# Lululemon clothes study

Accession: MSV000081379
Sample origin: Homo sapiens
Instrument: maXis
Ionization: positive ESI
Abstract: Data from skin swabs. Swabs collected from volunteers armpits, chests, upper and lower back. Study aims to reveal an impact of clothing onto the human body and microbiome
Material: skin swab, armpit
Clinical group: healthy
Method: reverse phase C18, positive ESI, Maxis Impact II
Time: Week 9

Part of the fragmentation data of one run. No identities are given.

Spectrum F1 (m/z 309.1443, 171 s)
strong (>30%): 309.145
medium (5-30%): 95.065 121.043 127.114 137.092 156.079 157.091 177.112 197.080 205.160 210.136 257.034 263.107 274.182 275.167 289.140 290.086 290.128 291.161 293.121 303.128 307.152

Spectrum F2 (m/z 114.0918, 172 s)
strong (>30%): 114.092
medium (5-30%): 97.065

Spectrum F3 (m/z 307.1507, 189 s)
strong (>30%): 307.150
medium (5-30%): 107.085 151.077 169.106 185.014 186.100 229.117 231.175 236.103 241.151 246.103 247.150 258.159 266.142 271.146 272.154 297.115 299.126 304.190 305.139 305.198 305.233

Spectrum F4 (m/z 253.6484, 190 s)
strong (>30%): 76.037 125.057 125.094 162.022 162.107 163.027 167.143 178.054 181.086 187.133 202.130 212.074 225.102
medium (5-30%): 76.065 85.028 137.094 156.076 165.131 174.101 219.210 235.128 245.138

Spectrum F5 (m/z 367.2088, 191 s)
strong (>30%): 251.125 365.192 367.209
medium (5-30%): 85.027 121.102 123.045 127.078 130.056 161.103 165.096 187.150 191.088 203.104 212.156 221.963 231.047 245.138 294.911 296.149 300.157 350.198 365.129

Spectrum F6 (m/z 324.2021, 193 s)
strong (>30%): 113.063 149.062 181.052 253.145 267.135 307.170 307.180 311.068
medium (5-30%): 81.071 109.066 139.051 143.112 161.062 166.100 179.109 182.083 191.105 254.077 281.121 307.035 320.142 324.206

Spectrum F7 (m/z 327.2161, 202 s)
strong (>30%): 81.070 93.065 97.102 99.045 107.090 119.087 121.102 125.096 129.047 141.122 153.084 183.099 215.180 230.116 271.162 277.170 291.190 292.199 293.173 309.203 310.223 325.163

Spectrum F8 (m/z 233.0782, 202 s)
strong (>30%): 109.028 233.074
medium (5-30%): 88.100 104.994 114.090 127.082 155.070 175.069 187.130 191.098 205.125 215.127 225.122

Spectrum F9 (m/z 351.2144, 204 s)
strong (>30%): 351.212
medium (5-30%): 99.077 101.065 109.020 156.084 165.054 173.157 195.095 201.062 222.005 227.105 251.126 252.131 255.220 292.155 293.170 305.832 315.198 332.117 335.140 335.186 349.189

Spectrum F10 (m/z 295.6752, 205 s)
strong (>30%): 104.105 105.072 108.090 109.063 116.018 118.010 122.092 134.107 161.067 162.021 163.025 164.019 167.110 199.101 204.117 207.158 237.172 244.164 253.160 279.154 286.198 294.143

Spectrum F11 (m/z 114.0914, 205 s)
strong (>30%): 114.091
medium (5-30%): 95.086

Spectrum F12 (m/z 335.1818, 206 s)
strong (>30%): 137.059 317.146 333.059 335.183
medium (5-30%): 97.063 139.036 153.090 168.071 169.090 173.091 176.072 178.049 181.054 184.075 235.173 253.141 274.122 315.200 318.142 319.152 333.127 333.167

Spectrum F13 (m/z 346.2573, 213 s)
strong (>30%): 346.260
medium (5-30%): 99.045 109.099 111.080 112.092 113.023 121.096 137.063 139.076 160.133 166.064 179.111 189.125 211.130 217.016 246.178 259.072 276.170 296.072 309.212 339.210 344.252

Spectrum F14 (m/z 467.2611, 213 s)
strong (>30%): 465.248 467.263
medium (5-30%): 107.049 162.036 163.110 167.071 185.109 197.139 203.100 225.072 247.098 251.124 281.097 306.780 347.157 351.196 391.245 402.229 425.247 435.705 437.248 450.244

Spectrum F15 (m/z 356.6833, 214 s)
strong (>30%): 104.106 184.074
medium (5-30%): 115.035 121.066 122.093 125.001 165.044 165.136 177.073 184.046 187.108 235.126 238.126 239.112 248.128 279.201 295.183 300.139 337.220 347.678 348.183 356.680

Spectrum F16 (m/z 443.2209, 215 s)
strong (>30%): 329.118 331.131 443.225
medium (5-30%): 93.068 99.081 151.081 180.095 188.037 189.111 199.094 226.090 227.088 239.152 245.126 269.101 270.089 286.094 316.242 330.124 343.210 409.271 441.214

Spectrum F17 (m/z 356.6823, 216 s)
strong (>30%): 104.108 184.075 356.683
medium (5-30%): 105.066 123.079 150.099 169.091 185.077 188.034 191.086 191.163 201.133 219.131 237.151 248.127 269.141 272.191 313.154 319.156 329.170 347.683 355.068

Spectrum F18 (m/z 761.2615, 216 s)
strong (>30%): 181.050 343.102
medium (5-30%): 182.053 199.056 217.086 225.114 235.100 247.100 249.111 265.106 283.169 284.174 285.181 325.093 331.116 339.112 349.165 368.186 384.160 401.164 402.161 459.197

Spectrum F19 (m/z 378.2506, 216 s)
strong (>30%): 93.070 95.053 122.033 135.120 137.056 147.043 149.140 167.120 171.101 184.082 187.151 207.142 209.168 210.079 223.057 271.078 279.161 303.143 313.200 319.195 322.213 350.210

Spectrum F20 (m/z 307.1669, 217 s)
strong (>30%): 131.049 307.167
medium (5-30%): 97.117 99.115 105.068 121.102 139.052 144.004 144.102 145.106 162.025 163.019 173.098 179.048 179.130 183.118 187.111 205.124 213.127 227.100 291.197 300.166

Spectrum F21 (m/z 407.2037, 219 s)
strong (>30%): 251.123 407.206
medium (5-30%): 79.055 103.061 125.097 127.069 133.085 167.059 180.107 184.073 205.123 214.154 231.103 233.112 251.171 267.161 293.132 390.167 391.193 391.257 405.189 405.204

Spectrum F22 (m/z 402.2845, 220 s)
strong (>30%): 402.286
medium (5-30%): 145.048 163.147 167.071 315.083 330.110 331.112 350.205 351.122 383.148 383.248 386.194 388.218 400.266
weak (<5%): 121.101 139.074 291.159 338.093 343.120 369.230 384.154 385.264

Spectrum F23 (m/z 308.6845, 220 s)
strong (>30%): 85.028 91.056 95.091 99.029 99.045 109.105 155.068 162.024 163.110 165.128 169.089 179.045 181.084 197.134 220.168 225.111 262.159 263.166 273.203 277.138 300.261 307.148

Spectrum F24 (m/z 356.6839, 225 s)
strong (>30%): 104.108 184.074
medium (5-30%): 87.949 99.081 105.112 125.097 144.011 162.023 179.047 181.047 185.075 187.163 189.086 201.124 228.087 240.101 253.176 258.110 268.163 348.688 355.163 356.680

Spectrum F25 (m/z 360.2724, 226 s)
strong (>30%): 360.274
medium (5-30%): 85.030 86.038 95.047 97.091 123.078 125.099 127.072 135.089 143.107 167.074 179.056 181.132 184.070 209.154 215.014 217.092 224.161 283.186 341.204 342.165 343.105

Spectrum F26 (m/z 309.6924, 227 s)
strong (>30%): 85.030 99.082 100.082 107.083 109.063 116.017 125.100 135.101 153.085 162.021 173.129 183.103 187.114 207.142 211.168 221.174 233.181 264.163 284.194 291.191 293.212 309.689

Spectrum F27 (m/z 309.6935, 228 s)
strong (>30%): 91.056 93.071 99.083 116.015 123.118 125.098 127.112 147.118 149.103 151.121 162.023 169.125 193.157 211.171 213.108 221.174 235.174 257.195 262.226 275.201 293.209 301.190

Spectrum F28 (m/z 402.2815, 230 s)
strong (>30%): 402.286
medium (5-30%): 83.089 99.080 144.102 145.049 146.057 182.162 213.114 226.182 229.148 231.125 245.138 301.107 315.085 321.183 362.256 367.223 368.216 369.224 385.231 387.206 400.214

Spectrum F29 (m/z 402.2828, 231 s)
strong (>30%): 385.219 402.285
medium (5-30%): 113.097 144.073 175.075 183.107 184.074 186.083 212.083 217.115 217.139 231.124 242.111 243.135 245.134 248.078 261.227 267.159 374.128 383.157 385.136 385.250

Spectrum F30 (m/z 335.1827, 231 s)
strong (>30%): 335.186
medium (5-30%): 122.097 135.117 137.152 139.079 142.027 161.130 162.021 162.115 173.023 177.105 184.070 205.123 219.139 238.136 241.114 259.114 265.166 267.164 271.160 299.178 333.087

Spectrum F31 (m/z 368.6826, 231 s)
strong (>30%): 184.071
medium (5-30%): 104.107 111.025 111.044 119.094 121.101 124.997 133.104 144.010 162.006 170.110 171.129 177.171 179.050 187.112 189.033 195.112 232.127 235.168 240.104 243.150 332.194

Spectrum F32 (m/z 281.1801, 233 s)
strong (>30%): 83.080 95.049 119.075 121.109 127.042 137.045 144.105 147.120 207.070 217.139 218.126 220.936 223.134 229.015 231.090 244.157 245.167 259.107 259.178 263.119 263.143 265.182

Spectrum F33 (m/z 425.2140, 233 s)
strong (>30%): 223.100 423.236 425.214
medium (5-30%): 119.086 129.068 145.098 147.117 148.120 177.020 185.112 193.164 235.127 273.032 285.098 286.138 290.140 354.175 391.699 396.703 397.208 408.280 414.673

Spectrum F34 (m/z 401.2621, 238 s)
strong (>30%): 95.088 99.047 139.072 141.094 159.121 168.113 175.108 193.122 221.154 225.147 324.099 363.219 381.226 383.256 399.237 401.263
medium (5-30%): 145.115 150.065 181.035 192.039 214.069 385.277

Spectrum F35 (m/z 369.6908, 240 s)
strong (>30%): 181.159 184.073 197.132 213.164 253.195 271.205 351.161
medium (5-30%): 83.088 99.080 104.109 133.102 145.102 157.103 159.122 182.166 185.132 198.133 254.200 258.110 271.176 311.131 351.220

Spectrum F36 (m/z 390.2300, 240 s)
strong (>30%): 86.967 99.081 135.116 219.175 251.201 289.181 371.212 372.677 374.228 390.225
medium (5-30%): 130.047 150.131 153.129 179.050 196.117 198.139 203.109 225.197 253.192 275.198 278.186 329.177

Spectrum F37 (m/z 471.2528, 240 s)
strong (>30%): 357.149 471.249
medium (5-30%): 97.069 109.101 140.108 143.071 143.107 159.119 161.095 164.152 165.092 200.100 254.133 265.146 275.190 275.215 293.214 293.272 435.226 451.165 451.283 469.208

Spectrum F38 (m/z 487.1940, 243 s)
strong (>30%): 95.086 177.054 211.168 231.096 261.116 325.145 326.146 327.144 473.273 485.237 485.324
medium (5-30%): 93.069 143.069 155.068 173.104 183.129 189.127 191.068 227.126 253.141 433.259 445.141

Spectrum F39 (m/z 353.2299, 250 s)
strong (>30%): 353.228
medium (5-30%): 103.038 105.072 113.061 131.048 131.085 143.049 153.091 199.146 220.145 239.129 251.155 262.154 289.048 294.180 301.216 317.203 333.217 335.205 337.162 346.147 351.210

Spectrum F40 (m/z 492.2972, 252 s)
strong (>30%): 85.063 95.077 97.063 149.134 165.056 173.075 189.106 191.105 192.135 197.133 233.141 234.243 236.130 239.086 266.145 279.226 280.235 331.188 353.309 475.235 481.684 492.303

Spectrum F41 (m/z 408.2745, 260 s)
strong (>30%): 408.274
medium (5-30%): 110.060 184.073 187.103 188.121 193.122 205.134 211.171 234.118 249.199 251.079 261.230 268.154 269.052 321.265 331.185 361.055 364.192 389.295 391.241 406.226 406.258

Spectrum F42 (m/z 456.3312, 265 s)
strong (>30%): 206.128 356.318 441.246 449.720 454.286 456.331
medium (5-30%): 109.065 139.076 140.022 141.089 145.048 146.115 163.070 185.180 195.098 208.111 275.142 299.148 309.163 385.183 421.661 439.200

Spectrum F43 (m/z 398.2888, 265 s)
strong (>30%): 398.294
medium (5-30%): 86.030 107.084 114.090 162.082 167.102 171.092 191.183 201.160 210.049 243.094 243.168 265.146 268.121 327.239 329.216 351.093 370.209 380.227 382.233 382.264 396.275

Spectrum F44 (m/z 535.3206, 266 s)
strong (>30%): 262.113 502.232 533.268 533.304 535.326
medium (5-30%): 101.023 111.077 139.104 149.059 177.055 227.072 233.007 241.098 274.158 279.125 287.115 295.154 333.101 340.693 362.168 401.214 422.184

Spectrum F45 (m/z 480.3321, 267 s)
strong (>30%): 480.329
medium (5-30%): 95.088 99.039 115.071 123.052 125.099 143.102 195.098 198.136 229.157 256.090 257.232 259.186 305.141 417.179 421.269 445.247 461.291 463.263 477.245 478.250 478.288

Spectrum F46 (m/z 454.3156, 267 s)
strong (>30%): 454.316
medium (5-30%): 85.031 99.084 111.117 119.086 159.119 177.105 227.129 229.133 229.184 233.188 251.203 265.136 435.285 452.297
weak (<5%): 168.121 173.128 185.096 195.100 263.123 411.152 425.732

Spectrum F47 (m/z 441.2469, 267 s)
strong (>30%): 95.053 105.072 141.125 143.112 169.101 171.115 173.099 173.152 187.158 201.166 205.162 207.129 247.129 260.134 303.121 303.230 322.240 360.197 375.212 390.686 439.227 439.291

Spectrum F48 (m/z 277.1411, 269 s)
strong (>30%): 125.092 163.075 173.054 201.049 219.060 239.968 277.144
medium (5-30%): 137.092 149.135 170.024 170.107 181.051 183.032 201.020 229.081 242.136 259.040 261.166 261.198

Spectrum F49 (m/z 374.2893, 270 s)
strong (>30%): 374.291
medium (5-30%): 85.031 93.069 119.046 145.049 165.103 201.065 207.130 231.144 248.166 251.164 279.235 311.138
weak (<5%): 127.076 137.094 144.100 159.061 179.050 211.134 317.166 356.267 372.281

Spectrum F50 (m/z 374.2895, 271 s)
strong (>30%): 374.287
medium (5-30%): 85.027 97.095 99.087 121.925 133.099 139.111 145.048 155.107 179.103 190.123 197.013 204.134 207.133 211.139 230.122 251.180 263.158 267.066 311.099 311.127 323.227

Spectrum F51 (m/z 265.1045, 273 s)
strong (>30%): 265.107
medium (5-30%): 111.050 124.039 138.127 139.069 149.094 151.108 154.996 163.120 167.115 183.110 184.073 188.069 189.141 203.103 208.137 219.113 236.192 245.076 246.218 248.106 248.244

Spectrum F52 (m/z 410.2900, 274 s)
strong (>30%): 410.290
medium (5-30%): 99.080 125.092 151.121 167.142 173.146 175.101 189.125 195.100 204.035 236.100 249.191 251.168 281.188 310.288 329.701 333.156 385.116 393.264 393.675 394.294 408.284

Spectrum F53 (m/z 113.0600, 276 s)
strong (>30%): 113.060

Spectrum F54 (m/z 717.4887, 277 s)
strong (>30%): 240.233 343.296
medium (5-30%): 241.236 344.299
weak (<5%): 183.175 270.203 345.301 365.278 386.133

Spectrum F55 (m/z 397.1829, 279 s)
strong (>30%): 397.184
medium (5-30%): 101.059 123.100 148.120 153.049 161.097 165.128 173.112 212.176 232.178 241.198 247.169 253.189 289.181 311.152 343.242 353.224 362.264 378.289 379.252 380.193 381.255

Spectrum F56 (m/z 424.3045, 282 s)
strong (>30%): 424.310
medium (5-30%): 83.055 95.051 99.082 100.085 121.101 122.108 129.089 139.987 145.107 163.141 217.194 218.277 230.162 234.158 244.108 245.192 246.253 263.198 299.248 358.194 365.237

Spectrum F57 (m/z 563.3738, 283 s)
strong (>30%): 563.375
medium (5-30%): 111.082 141.096 155.086 169.104 176.107 177.086 211.168 228.133 229.118 237.160 273.171 277.149 319.190 447.279 483.252 507.164 515.273 560.885 561.341
weak (<5%): 245.142 560.230

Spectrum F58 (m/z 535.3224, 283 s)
strong (>30%): 419.239 533.303 535.325
medium (5-30%): 109.105 126.988 177.057 177.949 182.082 184.077 185.078 185.099 205.098 217.046 249.090 272.145 291.071 335.115 335.187 367.228 394.253 496.262 518.325

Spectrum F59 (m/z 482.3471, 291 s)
strong (>30%): 482.347
medium (5-30%): 93.068 107.047 125.094 130.056 143.071 147.116 195.117 263.107 268.138 341.230 479.274 480.337
weak (<5%): 106.077 155.152 191.129 193.114 204.106 223.107 235.094 261.110 431.292

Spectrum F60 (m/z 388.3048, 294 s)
strong (>30%): 388.306
medium (5-30%): 85.027 107.086 295.189 300.154 329.229 355.205 386.251 386.283
weak (<5%): 86.019 109.105 164.081 177.091 213.108 226.257 227.075 237.249 255.113 259.136 261.140 331.193 342.230

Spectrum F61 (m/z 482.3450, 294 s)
strong (>30%): 482.346
medium (5-30%): 99.081 124.081 125.104 137.094 143.109 151.116 171.116 213.245 226.083 227.129 277.149 281.117 283.151 293.215 301.010 327.676 333.160 338.697 341.227 382.238 480.359

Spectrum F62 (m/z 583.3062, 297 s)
strong (>30%): 583.306
medium (5-30%): 100.053 129.070 183.078 184.072 203.112 209.111 213.103 214.159 230.249 267.130 267.155 293.173 329.203 352.177 367.078 369.119 395.203 409.223 545.317 571.061 581.317

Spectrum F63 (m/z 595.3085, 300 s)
strong (>30%): 595.309
medium (5-30%): 129.075 159.114 179.103 183.115 184.071 209.077 217.122 235.119 253.179 279.147 407.208 422.308 435.175 437.215 505.250 547.267 557.272 593.281 593.324 593.367 593.575
